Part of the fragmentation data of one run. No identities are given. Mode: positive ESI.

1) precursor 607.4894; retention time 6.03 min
179.1453 : 4; 239.0907 : 4; 277.2153 : 12; 313.2706 : 11; 351.2497 : 4; 351.2644 : 2; 369.3514 : 5; 370.3541 : 3; 587.6001 : 2; 589.4261 : 3; 589.4800 : 100; 607.4867 : 30

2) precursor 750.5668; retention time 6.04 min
147.1160 : 1; 175.1480 : 1; 184.0740 : 2; 261.2205 : 1; 277.2162 : 1; 329.1747 : 2; 347.1823 : 2; 367.3357 : 4; 368.3383 : 1; 369.3506 : 16; 370.3581 : 2; 382.2229 : 1; 383.3314 : 36; 384.3356 : 2; 397.3539 : 1; 433.2986 : 1; 437.3246 : 3; 451.3088 : 2; 459.3112 : 1; 477.2817 : 1; 561.4872 : 1; 589.4792 : 3; 599.5023 : 4; 697.5326 : 11; 715.5408 : 17; 732.5480 : 6; 733.5356 : 22; 750.5609 : 100

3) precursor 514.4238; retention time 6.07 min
88.1100 : 4; 95.0858 : 3; 133.1023 : 4; 135.1185 : 3; 146.0829 : 3; 147.1188 : 5; 149.1332 : 5; 161.1340 : 12; 163.1512 : 2; 175.1511 : 6; 203.1760 : 2; 219.2152 : 3; 233.2243 : 4; 243.2114 : 2; 247.2414 : 2; 259.2418 : 3; 273.2546 : 4; 287.2708 : 4; 369.3507 : 100; 497.4520 : 2; 514.4247 : 93

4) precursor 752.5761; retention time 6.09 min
184.0718 : 2; 261.2214 : 2; 317.2116 : 2; 331.1937 : 2; 349.1961 : 2; 365.3236 : 1; 367.3354 : 28; 369.3495 : 22; 370.3511 : 2; 383.3297 : 65; 384.3361 : 5; 385.3387 : 3; 439.3394 : 2; 461.3289 : 3; 568.5009 : 1; 569.5048 : 3; 573.4857 : 4; 681.5251 : 4; 692.4949 : 1; 693.4990 : 5; 699.5255 : 14; 716.5456 : 1; 717.5442 : 21; 734.5744 : 2; 735.5480 : 19; 752.5728 : 100

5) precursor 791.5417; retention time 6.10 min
184.0729 : 3; 185.0728 : 1; 369.3521 : 14; 370.3532 : 18; 387.3635 : 1; 401.1932 : 1; 404.3859 : 5; 405.1841 : 1; 405.3915 : 6; 423.1967 : 3; 732.4644 : 1; 733.5510 : 10; 738.5787 : 1; 754.5308 : 1; 755.5449 : 1; 756.5121 : 1; 756.5536 : 1; 756.5768 : 1; 758.5402 : 1; 773.5257 : 1; 774.5593 : 1; 782.5243 : 1; 791.5410 : 100

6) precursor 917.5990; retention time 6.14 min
163.1124 : 2; 179.1042 : 1; 217.1579 : 3; 219.1738 : 20; 245.1507 : 1; 260.1617 : 1; 307.1108 : 3; 334.1821 : 1; 346.1707 : 1; 362.1707 : 4; 363.1818 : 3; 468.2143 : 1; 524.2723 : 2; 525.2824 : 4; 564.3384 : 10; 581.3456 : 5; 632.3253 : 2; 686.3777 : 1; 687.3946 : 2; 742.4411 : 2; 743.4470 : 9; 757.5510 : 1; 782.5052 : 2; 799.5043 : 49; 857.6265 : 2; 882.6303 : 3; 899.6597 : 1; 917.6005 : 100

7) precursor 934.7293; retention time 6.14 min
259.2035 : 2; 275.2042 : 2; 277.2136 : 3; 505.3564 : 3; 529.3785 : 2; 545.3806 : 3; 553.3472 : 2; 587.4664 : 11; 589.4793 : 3; 601.5157 : 3; 605.4655 : 6; 605.4907 : 2; 625.4413 : 8; 643.4604 : 2; 757.5739 : 2; 759.5563 : 2; 759.5742 : 6; 765.5990 : 3; 781.5883 : 4; 783.5949 : 4; 799.5965 : 4; 863.6746 : 11; 881.6890 : 34; 899.6096 : 2; 899.6833 : 11; 916.7197 : 3; 931.7128 : 2; 934.7272 : 100

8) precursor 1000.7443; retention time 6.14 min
491.3958 : 2; 529.3917 : 1; 573.4949 : 2; 589.4817 : 3; 599.4718 : 2; 605.4791 : 3; 615.4915 : 3; 631.4854 : 2; 653.4837 : 3; 655.4819 : 3; 665.4388 : 2; 683.4399 : 2; 709.4673 : 2; 730.5507 : 1; 777.5843 : 2; 806.5694 : 9; 847.5951 : 1; 865.6178 : 3; 911.6528 : 2; 929.6864 : 17; 940.5131 : 2; 947.6893 : 23; 965.6993 : 12; 965.7242 : 4; 982.7487 : 2; 983.6941 : 2; 983.7212 : 2; 1000.7377 : 100

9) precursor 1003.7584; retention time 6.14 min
219.1754 : 2; 339.2931 : 3; 493.3817 : 4; 520.3867 : 2; 589.4872 : 3; 590.4768 : 4; 600.4944 : 3; 616.5060 : 2; 668.4600 : 3; 676.4682 : 2; 807.6005 : 2; 808.6155 : 5; 829.5775 : 6; 850.6210 : 2; 868.6328 : 5; 903.5903 : 2; 914.6587 : 3; 914.6811 : 5; 914.7142 : 4; 932.7018 : 21; 950.6416 : 3; 950.7162 : 35; 968.6659 : 4; 968.7125 : 8; 968.7615 : 3; 986.6841 : 4; 986.7292 : 3; 1003.7575 : 100

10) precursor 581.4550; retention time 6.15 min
249.1867 : 3; 277.1790 : 6; 369.3509 : 5; 463.4141 : 11; 519.4764 : 61; 529.4543 : 7; 547.4757 : 31; 564.4988 : 100; 581.4524 : 3

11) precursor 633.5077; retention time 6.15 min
135.1162 : 3; 179.1400 : 4; 265.1062 : 3; 277.2126 : 12; 277.2260 : 4; 313.2769 : 2; 339.2905 : 10; 351.2547 : 14; 369.3528 : 15; 370.3520 : 18; 370.3753 : 5; 615.4980 : 100; 633.5042 : 71

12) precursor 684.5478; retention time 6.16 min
135.1184 : 2; 203.1835 : 2; 257.2224 : 2; 366.3173 : 2; 369.3527 : 13; 370.3505 : 1; 371.3479 : 1; 383.3281 : 42; 383.3586 : 4; 384.2351 : 1; 384.3320 : 60; 391.2914 : 2; 573.1124 : 1; 624.4665 : 2; 648.5386 : 2; 667.4489 : 1; 667.5100 : 2; 667.5367 : 2; 667.6257 : 2; 682.3309 : 1; 683.0316 : 1; 684.5378 : 100

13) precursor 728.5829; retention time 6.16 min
184.0726 : 52; 309.2024 : 19; 367.3380 : 60; 369.3506 : 100; 383.3262 : 42; 383.3434 : 25; 385.3487 : 26; 411.3593 : 13; 461.7956 : 9; 534.5223 : 27; 544.4977 : 7; 549.4736 : 9; 556.5156 : 17; 657.5046 : 10; 668.4921 : 14; 669.4915 : 14; 669.5206 : 14; 670.5189 : 15; 675.5244 : 15; 680.5004 : 37; 693.5230 : 18; 693.5565 : 28; 699.0264 : 8; 710.5911 : 10; 711.5083 : 20; 711.5547 : 22; 717.5875 : 62; 717.6271 : 12

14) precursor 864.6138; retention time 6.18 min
184.0729 : 10; 806.5690 : 100; 846.6387 : 2; 864.6093 : 30

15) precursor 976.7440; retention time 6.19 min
184.0733 : 2; 313.2703 : 3; 467.3665 : 2; 573.4861 : 3; 586.4780 : 7; 589.4833 : 3; 607.4837 : 2; 631.4765 : 4; 659.4313 : 6; 681.5035 : 3; 781.5466 : 4; 782.5641 : 18; 782.5983 : 2; 783.5775 : 3; 801.5904 : 6; 804.5549 : 2; 815.4985 : 3; 817.5804 : 2; 823.5826 : 2; 841.6178 : 4; 885.5248 : 5; 905.6484 : 4; 905.6765 : 17; 916.6799 : 2; 923.6909 : 24; 941.6940 : 18; 959.5504 : 2; 976.7391 : 100

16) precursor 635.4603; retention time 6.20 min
147.1171 : 2; 149.1333 : 1; 161.1324 : 3; 189.1629 : 1; 231.1017 : 1; 233.2325 : 3; 247.2468 : 1; 248.1309 : 1; 249.1087 : 2; 257.2276 : 2; 259.2459 : 1; 267.1223 : 6; 369.3509 : 54; 370.3543 : 18; 600.4641 : 4; 617.4601 : 9; 617.4986 : 7; 635.4686 : 100

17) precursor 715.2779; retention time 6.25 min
161.0972 : 3; 173.1314 : 3; 184.0721 : 32; 367.3291 : 24; 367.3465 : 29; 368.3426 : 19; 369.3306 : 14; 369.3574 : 64; 370.3472 : 23; 370.3701 : 15; 383.3257 : 100; 383.3452 : 36; 385.3681 : 5; 398.3900 : 5; 680.4947 : 66; 697.5225 : 27

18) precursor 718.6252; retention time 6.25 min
125.0000 : 3; 184.0734 : 100; 185.0763 : 26; 700.5789 : 7; 716.2864 : 4

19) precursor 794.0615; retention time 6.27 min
184.0735 : 100; 185.0773 : 17; 186.0759 : 5; 369.3509 : 10; 478.3277 : 5; 526.3212 : 9; 575.5176 : 4; 600.5062 : 6; 621.4736 : 3; 621.4989 : 6; 622.4800 : 8; 745.4817 : 12; 745.4972 : 6; 746.4749 : 9; 758.5649 : 22; 759.5703 : 65; 760.5712 : 63; 761.5719 : 28; 762.5917 : 6; 780.5613 : 13; 781.5515 : 6; 782.5656 : 70; 783.5703 : 73; 784.5723 : 11; 784.6017 : 6; 785.5685 : 14; 787.5946 : 5; 794.0541 : 26

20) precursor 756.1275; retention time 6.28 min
125.0010 : 3; 184.0721 : 100; 185.0772 : 11; 234.2511 : 8; 287.2791 : 2; 318.2093 : 12; 367.3401 : 44; 368.3305 : 43; 369.3524 : 71; 370.3525 : 52; 371.3542 : 8; 383.3305 : 13; 385.3503 : 23; 483.3356 : 11; 551.5460 : 6; 702.5535 : 28; 736.5769 : 4

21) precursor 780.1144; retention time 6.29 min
184.0732 : 46; 185.0759 : 6; 597.4818 : 4; 721.4739 : 5; 758.5669 : 76; 759.5709 : 100; 760.5734 : 51

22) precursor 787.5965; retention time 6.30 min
184.0729 : 12; 185.0763 : 3; 186.0784 : 2; 347.1861 : 1; 365.1903 : 1; 366.2000 : 1; 369.3501 : 10; 370.3542 : 11; 383.2097 : 1; 384.2117 : 1; 401.2019 : 1; 716.5354 : 1; 734.5411 : 2; 752.5562 : 2; 758.5673 : 16; 759.5660 : 1; 770.5594 : 1; 782.5670 : 14; 783.5739 : 1; 787.5905 : 100

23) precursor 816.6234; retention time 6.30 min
184.0730 : 15; 758.5676 : 100; 808.5818 : 4; 816.6161 : 23

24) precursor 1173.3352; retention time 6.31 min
184.0733 : 13; 597.4863 : 2; 758.5626 : 58; 759.5723 : 29; 760.5598 : 4; 760.5786 : 3; 780.5471 : 63; 781.5490 : 9; 781.5882 : 3; 782.5686 : 100; 783.5692 : 30; 784.5510 : 2; 784.5875 : 9; 794.5544 : 3; 796.5868 : 4; 804.5204 : 4; 804.5566 : 12; 805.5552 : 10; 806.5657 : 13; 808.5814 : 34; 809.5814 : 13; 830.5617 : 29; 831.5558 : 6; 856.5211 : 4; 1045.2020 : 2; 1173.3416 : 83

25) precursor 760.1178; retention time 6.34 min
86.0974 : 2; 124.9998 : 5; 184.0733 : 100; 185.0763 : 27; 186.0769 : 5; 757.1307 : 3

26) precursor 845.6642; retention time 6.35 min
184.0731 : 11; 758.5682 : 100; 787.5900 : 3; 845.6718 : 15

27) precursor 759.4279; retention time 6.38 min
86.0979 : 3; 125.0001 : 5; 184.0734 : 100; 185.0763 : 41; 497.3432 : 3; 757.1314 : 15

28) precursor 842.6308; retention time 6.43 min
184.0729 : 12; 784.5844 : 100; 842.6304 : 31

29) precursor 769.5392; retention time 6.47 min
161.1329 : 2; 184.0730 : 11; 347.1851 : 5; 348.1866 : 2; 365.1950 : 7; 366.2012 : 3; 367.3372 : 2; 368.3380 : 2; 369.3513 : 59; 370.3551 : 65; 383.2009 : 14; 384.2091 : 5; 401.1991 : 14; 579.5339 : 11; 580.5357 : 100; 586.4879 : 2; 710.4807 : 3; 716.5234 : 4; 734.5424 : 9; 751.5629 : 4; 752.5507 : 28; 758.5673 : 4

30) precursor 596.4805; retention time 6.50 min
57.0716 : 3; 135.1200 : 1; 147.1136 : 2; 165.0932 : 4; 179.1046 : 4; 207.1023 : 16; 211.0918 : 4; 225.1113 : 17; 227.0873 : 3; 249.1460 : 1; 261.2524 : 1; 263.1653 : 1; 291.1539 : 2; 291.1634 : 1; 295.2252 : 1; 309.1691 : 22; 369.3542 : 16; 370.3501 : 2; 381.3434 : 2; 421.3407 : 2; 463.3893 : 1; 477.3896 : 2; 477.4091 : 1; 533.4589 : 4; 561.4525 : 29; 578.4512 : 4; 579.4603 : 31; 596.4797 : 100

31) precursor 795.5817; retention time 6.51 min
184.0738 : 3; 369.3523 : 2; 370.3556 : 2; 579.5341 : 100; 778.5579 : 18; 784.5848 : 5; 795.5883 : 77

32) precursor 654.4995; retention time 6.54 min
135.1167 : 4; 147.1154 : 7; 161.1300 : 6; 176.1557 : 4; 243.2079 : 9; 261.2234 : 5; 286.1729 : 4; 335.2513 : 5; 337.0218 : 3; 341.3041 : 20; 359.3085 : 3; 369.3510 : 100; 370.3527 : 19; 371.3631 : 16; 383.3581 : 3; 397.3874 : 3; 581.2446 : 9; 601.5175 : 56; 619.4439 : 6; 619.5244 : 57; 622.5160 : 4; 636.4895 : 4; 637.3036 : 19; 637.4691 : 3; 637.4828 : 5; 637.5503 : 4; 652.4341 : 3; 654.5071 : 96

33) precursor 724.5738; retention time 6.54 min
149.1281 : 1; 243.2046 : 1; 313.2747 : 4; 337.2746 : 4; 369.3517 : 2; 411.3062 : 2; 427.3047 : 21; 451.3027 : 18; 453.3008 : 1; 575.5016 : 40; 589.5126 : 1; 591.4919 : 2; 666.5273 : 1; 689.5262 : 4; 706.5186 : 2; 707.4154 : 1; 707.4408 : 2; 707.5179 : 2; 707.5571 : 2; 724.5674 : 100

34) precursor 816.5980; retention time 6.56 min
184.0730 : 34; 369.3508 : 9; 370.3546 : 2; 371.3645 : 2; 383.3676 : 3; 397.3826 : 6; 479.3749 : 2; 525.3536 : 2; 697.4965 : 2; 756.5457 : 18; 757.5120 : 2; 758.5652 : 100; 763.5606 : 2; 763.5894 : 3; 781.5879 : 7; 798.6080 : 2; 799.5117 : 5; 799.5907 : 4; 808.5801 : 2

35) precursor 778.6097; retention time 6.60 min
161.1329 : 3; 179.1447 : 3; 184.0735 : 8; 277.2155 : 12; 339.1943 : 4; 357.2061 : 11; 367.3366 : 4; 369.3511 : 100; 370.3536 : 4; 375.2164 : 7; 411.3671 : 6; 467.3708 : 20; 478.3250 : 4; 479.3241 : 4; 505.3510 : 35; 579.5281 : 7; 589.4810 : 21; 589.5130 : 7; 595.5258 : 4; 707.5249 : 4; 719.5189 : 3; 725.5524 : 21; 743.5642 : 35; 743.6346 : 3; 760.6029 : 6; 761.5876 : 86; 772.5881 : 5; 773.5993 : 5

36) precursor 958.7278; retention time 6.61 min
277.2178 : 1; 293.2128 : 2; 369.3520 : 4; 491.3798 : 1; 561.3723 : 1; 573.5058 : 1; 587.4641 : 1; 589.4776 : 2; 611.4658 : 1; 613.4819 : 2; 615.5043 : 1; 627.4528 : 1; 629.4753 : 8; 630.4784 : 1; 631.4862 : 3; 641.4510 : 1; 643.4535 : 3; 660.4684 : 1; 661.4563 : 1; 667.4518 : 2; 765.5701 : 1; 823.6113 : 2; 887.6843 : 4; 905.6807 : 16; 923.6937 : 20; 940.7244 : 2; 941.6925 : 5; 958.7321 : 100

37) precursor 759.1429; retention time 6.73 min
124.9988 : 4; 184.0734 : 100; 185.0766 : 11; 369.3558 : 4; 370.3575 : 7; 371.3573 : 4; 756.5442 : 3

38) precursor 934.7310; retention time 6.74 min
277.2152 : 4; 293.2105 : 9; 313.2717 : 1; 467.3678 : 2; 491.4065 : 2; 507.4107 : 2; 519.3340 : 2; 545.3859 : 2; 561.3755 : 3; 587.4644 : 3; 589.4811 : 15; 605.4766 : 24; 606.4879 : 1; 625.4463 : 3; 643.4547 : 25; 643.4936 : 2; 761.5831 : 1; 775.5657 : 13; 781.5852 : 2; 783.5929 : 1; 799.6111 : 6; 817.6287 : 2; 874.5414 : 3; 881.6831 : 20; 899.6975 : 24; 916.6758 : 2; 917.7137 : 1; 934.7291 : 100

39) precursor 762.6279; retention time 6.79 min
124.9997 : 3; 184.0735 : 100; 185.0764 : 39; 186.0775 : 16; 369.3511 : 4; 760.1435 : 7

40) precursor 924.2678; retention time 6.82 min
221.0856 : 1; 223.0620 : 2; 267.0011 : 1; 281.0513 : 4; 285.0074 : 1; 295.1020 : 1; 297.0855 : 2; 299.0612 : 1; 341.0189 : 6; 355.0692 : 22; 359.0261 : 1; 371.1005 : 21; 373.0745 : 1; 415.0327 : 1; 429.0890 : 17; 445.1186 : 13; 503.1070 : 3; 519.1402 : 3; 577.1279 : 1; 579.5394 : 1; 836.5964 : 1; 873.1962 : 1; 889.2278 : 12; 924.2671 : 100

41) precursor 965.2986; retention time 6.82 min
59.0641 : 5; 184.0735 : 3; 219.1719 : 2; 294.2244 : 1; 369.3498 : 2; 370.3432 : 2; 507.3669 : 4; 561.1931 : 3; 562.2485 : 2; 575.5061 : 3; 579.1974 : 3; 613.4746 : 3; 628.4353 : 1; 762.5961 : 3; 782.5531 : 2; 811.6317 : 2; 834.5805 : 3; 880.6705 : 2; 894.6539 : 9; 911.6918 : 2; 911.7688 : 10; 912.6700 : 3; 929.7057 : 2; 930.6548 : 2; 930.6865 : 12; 948.6455 : 4; 948.7042 : 4; 965.2936 : 100

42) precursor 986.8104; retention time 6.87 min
369.3508 : 100; 485.3974 : 7; 502.4234 : 25; 915.7010 : 2; 933.7122 : 7; 951.7304 : 5

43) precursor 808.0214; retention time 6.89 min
184.0735 : 45; 185.0766 : 5; 786.5992 : 89; 787.6019 : 100; 788.6046 : 31

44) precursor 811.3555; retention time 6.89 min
86.0978 : 3; 124.9999 : 7; 184.0731 : 100; 185.0759 : 35; 524.3674 : 3; 525.3702 : 3; 808.9960 : 16

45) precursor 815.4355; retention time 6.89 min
124.9979 : 3; 184.0735 : 97; 185.0755 : 27; 186.0778 : 17; 187.0811 : 5; 369.3544 : 6; 370.3510 : 6; 398.3835 : 4; 463.3413 : 4; 758.5623 : 10; 759.5748 : 64; 780.5881 : 4; 786.6000 : 95; 787.5977 : 4; 798.5737 : 5; 798.6176 : 5; 810.5967 : 100; 811.5736 : 9; 811.6060 : 32; 813.0063 : 4

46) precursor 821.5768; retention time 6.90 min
125.0012 : 2; 184.0720 : 81; 185.0765 : 12; 186.0787 : 4; 506.3541 : 3; 526.3312 : 6; 649.5079 : 16; 773.5099 : 14; 786.5999 : 27; 787.6021 : 51; 788.6086 : 44; 789.6128 : 16; 804.5938 : 4; 808.5670 : 3; 808.5994 : 4; 809.5907 : 5; 810.5981 : 100; 811.6025 : 51; 811.6653 : 2; 812.6069 : 66; 813.1331 : 4; 813.6082 : 62; 814.6176 : 27; 814.6646 : 5; 815.6177 : 4; 818.9609 : 3

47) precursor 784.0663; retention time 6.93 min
125.0025 : 4; 184.0740 : 100; 185.0786 : 4; 363.1766 : 2; 369.3525 : 25; 370.3557 : 4; 383.3676 : 8; 395.3650 : 2; 397.3870 : 5; 398.3845 : 6; 731.5498 : 3; 748.5797 : 2; 761.5870 : 2; 762.5916 : 3; 763.5866 : 5; 765.6319 : 4; 766.6014 : 2; 784.0580 : 4

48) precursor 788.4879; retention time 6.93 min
125.0002 : 5; 184.0734 : 100; 185.0764 : 52; 186.0779 : 24; 525.3743 : 2; 786.0679 : 14

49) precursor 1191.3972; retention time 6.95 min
184.0731 : 6; 786.5977 : 100; 787.5992 : 18; 808.5798 : 3; 809.5831 : 3; 810.5963 : 50; 811.6005 : 8; 1191.3844 : 6

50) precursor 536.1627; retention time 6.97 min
147.0666 : 7; 149.0483 : 5; 207.0303 : 3; 221.0875 : 9; 281.0527 : 85; 299.0616 : 17; 324.9821 : 2; 326.9663 : 20; 341.0192 : 7; 344.9865 : 3; 399.0043 : 3; 415.0334 : 26; 503.1065 : 37; 519.1361 : 33; 536.1637 : 100

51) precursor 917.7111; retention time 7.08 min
277.2157 : 2; 293.2086 : 2; 546.3907 : 2; 572.4794 : 2; 587.4631 : 4; 588.4722 : 5; 589.4865 : 2; 590.4760 : 3; 604.4587 : 3; 605.4796 : 2; 626.4500 : 6; 627.4730 : 3; 628.4604 : 6; 759.5693 : 4; 760.5886 : 2; 761.6251 : 2; 782.6167 : 3; 786.5936 : 3; 798.5762 : 5; 800.6200 : 3; 857.5698 : 2; 864.6062 : 2; 864.6800 : 18; 882.6872 : 42; 899.6607 : 5; 899.7118 : 7; 900.6918 : 7; 917.7148 : 100

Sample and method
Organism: Rattus norvegicus
Method: reversed phase LC-QTOF
Treatment: ad libitum feeding
Material: plasma
Feeding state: Fast
Time: 52 weeks of diet
Genotype: low capacity runner
Study: Metabolomics Workbench ST000758 - GNPS - Effects of caloric restriction in HCR/LCR rats
Keywords: Metabolomics Workbench, ST000758, MS analysis
